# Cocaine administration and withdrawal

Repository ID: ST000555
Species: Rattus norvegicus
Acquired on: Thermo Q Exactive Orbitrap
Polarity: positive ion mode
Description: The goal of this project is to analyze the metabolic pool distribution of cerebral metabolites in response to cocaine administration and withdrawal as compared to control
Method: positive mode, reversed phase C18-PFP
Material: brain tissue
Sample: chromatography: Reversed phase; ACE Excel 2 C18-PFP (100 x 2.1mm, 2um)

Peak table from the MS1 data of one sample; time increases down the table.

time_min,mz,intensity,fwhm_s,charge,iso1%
2.35,206.1,6.2e4,2,-,-
2.35,460.1,4.3e4,3,-,-
2.35,356.2,3.2e4,4,-,-
2.36,306.2,7.7e4,2,1,22
2.37,295.1,5.5e4,2,-,-
2.37,226.0,5.2e4,2,-,-
2.37,510.6,4.6e4,2,-,-
2.37,104.3,3.5e4,20,-,-
2.37,480.0,3.4e4,2,-,-
2.37,571.8,3.0e4,2,-,-
2.38,168.4,7.1e4,5,-,-
2.38,176.1,5.6e4,2,-,-
2.38,488.0,4.2e4,3,1,39
2.38,159.1,3.8e4,3,-,-
2.38,148.1,3.3e4,19,-,-
2.38,577.6,3.0e4,2,-,-
2.38,172.1,6.1e4,2,-,-
2.38,137.2,4.9e4,3,-,-
2.38,213.9,3.7e4,2,-,-
2.38,469.1,3.0e4,2,-,-
2.38,426.3,3.0e4,3,1,36
2.39,144.2,3.5e4,6,-,-
2.40,440.7,4.5e4,2,-,-
2.40,697.2,2.8e4,4,-,-
2.40,292.3,3.1e4,3,-,-
2.41,146.1,9.4e4,2,-,-
2.41,704.0,2.9e4,2,1,51
2.42,605.8,4.3e4,4,-,-
2.42,248.1,2.8e4,2,-,-
2.43,87.2,6.2e4,20,-,-
2.43,454.9,4.5e4,3,-,-
2.43,471.0,3.1e4,3,-,-
2.44,526.9,5.1e4,3,-,-
2.44,262.1,1.2e5,2,1,20
2.44,267.1,9.6e4,2,-,-
2.44,395.4,3.9e4,3,-,-
2.44,573.2,3.2e4,4,-,-
2.45,976.4,3.7e4,3,-,-
2.45,212.1,2.9e4,10,-,-
2.45,375.1,1.2e5,2,1,23
2.45,413.1,1.1e5,2,1,24
2.45,813.7,5.3e4,2,-,-
2.45,389.2,2.8e4,3,-,-
2.46,597.7,5.5e4,2,-,-
2.46,305.2,5.4e4,2,1,20
2.46,283.2,5.3e4,2,-,-
2.46,650.9,5.2e4,2,-,-
2.46,509.2,2.9e4,2,-,-
2.47,609.6,3.3e4,2,-,-
2.47,194.1,8.9e4,2,-,-
2.47,495.1,8.8e4,2,1,19
2.47,237.1,8.4e4,2,1,22
2.47,314.1,8.0e4,2,-,-
2.47,253.8,5.2e4,2,-,-
2.47,425.9,3.5e4,3,-,-
2.47,160.1,3.4e4,19,-,-
2.47,643.7,3.2e4,2,1,50
2.47,284.3,3.1e4,2,-,-
2.47,650.0,2.9e4,2,-,-
2.47,240.2,2.9e4,4,-,-
2.48,613.6,3.0e4,2,-,-
2.48,741.6,2.8e4,2,-,-
2.49,761.3,5.0e4,2,-,-
2.49,457.3,4.6e4,2,-,-
2.49,440.2,4.6e4,2,-,-
2.49,819.9,4.5e4,2,1,30
2.49,762.0,3.7e4,3,-,-
2.50,360.1,1.1e5,2,-,-
2.50,361.0,5.6e4,3,-,-
2.50,218.1,5.6e4,3,-,-
2.50,366.7,5.5e4,4,-,-
2.50,438.3,3.5e4,3,-,-
2.50,234.0,3.2e4,19,-,-
2.51,480.9,6.0e4,3,-,-
2.51,307.1,4.5e4,2,1,28
2.52,398.2,3.6e4,5,-,-
2.53,486.2,3.8e4,3,-,-
2.53,348.2,3.5e4,4,-,-
2.54,598.5,1.4e5,2,-,-
2.54,214.0,4.0e4,2,-,-
2.54,459.0,3.3e4,4,-,-
2.55,648.4,7.1e4,2,1,42
2.55,179.2,5.2e4,2,-,-
2.55,414.1,3.7e4,2,-,-
2.55,736.3,8.6e4,3,1,30
2.55,597.9,7.8e4,3,-,-
2.55,206.1,4.8e4,8,-,-
2.55,474.8,4.7e4,2,-,-
2.55,301.1,4.1e4,2,-,-
2.55,322.3,3.4e4,2,-,-
2.56,364.3,1.0e5,3,-,-
2.56,365.2,8.4e4,2,-,-
2.56,591.0,7.7e4,5,-,-
2.56,559.1,6.5e4,3,-,-
2.56,249.2,4.4e4,14,-,-
2.56,630.4,3.7e4,2,-,-
2.56,572.2,3.6e4,2,-,-
2.56,451.0,3.6e4,4,-,-
2.56,634.9,3.2e4,2,-,-
2.56,663.3,2.9e4,3,-,-
2.57,335.0,1.4e5,3,-,-
2.57,593.2,1.2e5,4,1,33
2.57,557.7,1.0e5,2,-,-
2.57,453.4,9.5e4,1,-,-
2.57,354.7,7.4e4,2,-,-
2.57,356.7,7.0e4,2,-,-
2.57,192.2,6.5e4,2,-,-
2.57,556.5,5.9e4,3,-,-
2.57,444.0,5.7e4,4,-,-
2.57,431.4,5.6e4,2,-,-
2.57,645.8,5.4e4,5,-,-
2.57,439.0,5.4e4,2,-,-
2.57,774.4,5.1e4,1,-,-
2.57,741.9,4.7e4,3,-,-
2.57,381.1,4.0e4,3,-,-
2.57,618.2,3.9e4,4,-,-
2.57,528.7,3.8e4,2,-,-
2.57,687.4,3.4e4,2,-,-
2.57,600.1,3.1e4,2,-,-
2.57,538.2,3.0e4,4,-,-
2.57,700.4,2.9e4,2,-,-
2.57,555.1,2.9e4,3,-,-
2.57,523.8,1.0e5,4,-,-
2.57,440.1,9.4e4,2,-,-
2.57,586.4,8.2e4,3,1,44
2.57,585.6,6.8e4,4,1,58
2.57,452.6,6.2e4,3,-,-
2.57,190.2,6.0e4,2,-,-
2.57,633.2,4.6e4,3,1,64
2.57,389.1,4.2e4,2,-,-
2.57,443.0,4.2e4,3,-,-
2.57,556.1,3.9e4,2,-,-
2.57,388.2,3.6e4,3,-,-
2.57,565.3,3.4e4,3,-,-
2.57,776.7,3.4e4,3,-,-
2.57,670.5,3.3e4,3,-,-
2.57,350.6,3.3e4,4,-,-
2.57,645.4,3.3e4,5,-,-
2.57,229.1,3.1e4,7,-,-
2.57,790.8,3.1e4,3,-,-
2.57,718.3,2.8e4,3,-,-
2.57,435.4,2.8e4,3,-,-
2.58,524.0,1.1e5,5,-,-
2.58,167.3,1.0e5,2,-,-
2.58,572.9,7.8e4,2,-,-
2.58,583.7,5.9e4,6,-,-
2.58,300.1,5.5e4,5,-,-
2.58,390.2,5.3e4,4,-,-
2.58,374.0,5.2e4,2,-,-
2.58,596.8,4.7e4,4,-,-
2.58,582.7,4.3e4,2,-,-
2.58,624.2,4.0e4,5,-,-
2.58,544.3,3.6e4,5,-,-
2.58,728.8,3.5e4,2,-,-
2.58,560.4,3.5e4,3,-,-
2.58,757.5,3.4e4,1,-,-
2.58,685.9,3.4e4,4,-,-
2.58,638.9,3.1e4,2,-,-
2.58,334.0,3.1e4,2,-,-
2.59,652.9,1.2e5,3,1,36
2.59,590.0,8.1e4,2,-,-
2.59,443.6,6.3e4,3,-,-
2.59,602.7,4.9e4,5,1,63
2.59,706.9,3.9e4,3,-,-
2.59,571.0,3.5e4,2,-,-
2.59,778.5,3.3e4,4,-,-
2.59,772.0,3.3e4,1,-,-
2.59,601.7,2.8e4,3,-,-
2.59,560.9,2.8e4,4,-,-
2.59,606.0,1.2e5,2,-,-
2.59,607.0,1.0e5,4,-,-
2.59,576.9,8.1e4,3,-,-
2.59,110.2,7.0e4,2,-,-
2.59,386.8,6.5e4,2,-,-
2.59,622.7,5.0e4,3,-,-
2.59,617.0,4.8e4,2,-,-
2.59,245.1,4.7e4,2,-,-
2.59,541.7,4.6e4,4,-,-
2.59,230.1,4.1e4,2,-,-
2.59,615.0,3.8e4,2,-,-
2.59,721.1,3.6e4,3,-,-
2.59,788.3,3.4e4,2,-,-
2.60,584.4,9.2e4,3,-,-
2.60,399.2,8.4e4,4,-,-
2.60,481.2,6.9e4,4,1,33
2.60,400.8,6.6e4,2,-,-
2.60,658.0,6.1e4,2,-,-
2.60,316.0,5.7e4,5,-,-
2.60,524.4,4.7e4,4,-,-
2.60,216.2,4.6e4,3,-,-
2.60,605.1,4.3e4,3,-,-
2.60,714.2,4.3e4,3,1,72
2.60,703.9,4.2e4,3,-,-
2.60,773.6,3.8e4,3,-,-
2.60,474.4,3.6e4,4,-,-
2.60,656.9,3.4e4,3,-,-
2.60,713.7,3.3e4,3,-,-
2.61,217.1,6.6e4,3,-,-
2.61,756.6,5.6e4,3,-,-
2.61,302.1,4.9e4,2,-,-
